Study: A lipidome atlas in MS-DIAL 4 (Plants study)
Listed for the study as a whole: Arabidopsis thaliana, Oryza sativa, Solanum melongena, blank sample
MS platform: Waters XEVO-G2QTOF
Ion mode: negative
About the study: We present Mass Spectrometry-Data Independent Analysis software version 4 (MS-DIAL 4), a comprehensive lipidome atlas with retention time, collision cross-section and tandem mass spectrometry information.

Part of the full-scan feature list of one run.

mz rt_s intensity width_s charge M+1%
377.274 653 2.5e2 7 - -
146.968 654 4.9e2 3 - -
148.053 654 4.5e2 3 - -
695.470 654 6.7e2 4 - -
732.445 654 3.8e2 2 - -
120.059 654 3.6e2 1 - -
190.885 654 2.4e2 2 - -
257.816 654 2.4e2 2 - -
187.943 654 4.3e2 5 - -
195.814 654 4.0e2 4 - -
953.530 654 3.3e2 2 - -
670.455 654 2.6e2 5 - -
697.489 655 5.2e2 4 - -
672.469 655 3.7e2 2 - -
162.895 655 3.6e2 2 - -
150.070 655 2.9e2 3 - -
125.035 655 3.0e2 3 - -
112.981 656 4.3e2 1 - -
101.934 656 3.6e2 2 - -
125.040 656 3.3e2 3 - -
158.894 656 2.8e2 3 - -
255.823 656 2.6e2 5 - -
669.460 656 5.7e2 5 - -
224.901 656 3.0e2 4 - -
159.977 656 5.8e2 2 - -
951.518 656 5.0e2 4 1 61
819.527 656 4.6e2 3 - -
672.478 656 2.5e2 5 - -
137.036 657 2.9e2 4 - -
485.291 657 2.6e2 2 - -
134.037 657 3.7e2 3 - -
696.466 657 3.3e2 4 - -
693.453 657 5.7e2 5 - -
952.520 657 4.1e2 2 - -
201.958 658 3.0e2 2 - -
148.055 658 3.0e2 4 - -
226.902 658 2.5e2 4 - -
231.933 658 5.1e2 7 - -
162.896 658 3.7e2 2 - -
110.038 659 4.1e2 3 - -
